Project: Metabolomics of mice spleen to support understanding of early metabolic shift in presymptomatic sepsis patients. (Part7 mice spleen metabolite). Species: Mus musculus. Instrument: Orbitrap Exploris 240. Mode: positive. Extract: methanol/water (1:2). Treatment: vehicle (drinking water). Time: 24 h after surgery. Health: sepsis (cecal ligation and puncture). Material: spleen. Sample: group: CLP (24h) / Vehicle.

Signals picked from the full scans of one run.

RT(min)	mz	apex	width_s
6.51	674.404	1.5e5	3
6.52	387.260	8.2e5	3
6.52	309.145	5.5e5	3
6.52	320.124	3.3e5	3
6.52	790.660	2.6e5	3
6.52	790.911	2.3e5	3
6.52	409.242	2.1e5	3
6.52	472.800	1.8e5	3
6.52	524.812	1.6e5	3
6.52	790.409	1.3e5	3
6.53	287.137	1.1e6	3
6.53	401.287	9.6e5	3
6.53	174.149	7.2e5	3
6.53	451.219	6.0e5	7
6.53	446.260	5.3e5	3
6.53	166.086	4.1e5	3
6.53	533.348	4.0e5	3
6.53	72.081	2.9e5	7
6.53	618.098	2.9e5	3
6.53	399.260	1.8e5	5
6.53	487.290	1.8e5	3
6.53	823.795	1.7e5	3
6.53	314.217	1.7e5	7
6.53	505.296	1.3e5	4
6.54	880.132	1.5e6	3
6.54	297.127	1.2e6	3
6.54	918.474	1.1e6	3
6.54	614.076	9.3e5	3
6.54	642.833	7.2e5	3
6.54	770.918	6.7e5	3
6.54	613.826	6.4e5	3
6.54	642.583	6.1e5	3
6.54	771.169	5.9e5	3
6.54	770.668	3.9e5	3
6.54	674.081	3.6e5	3
6.54	818.098	3.4e5	3
6.54	666.097	3.4e5	4
6.54	614.578	3.0e5	3
6.54	616.936	3.0e5	3
6.54	528.682	2.7e5	3
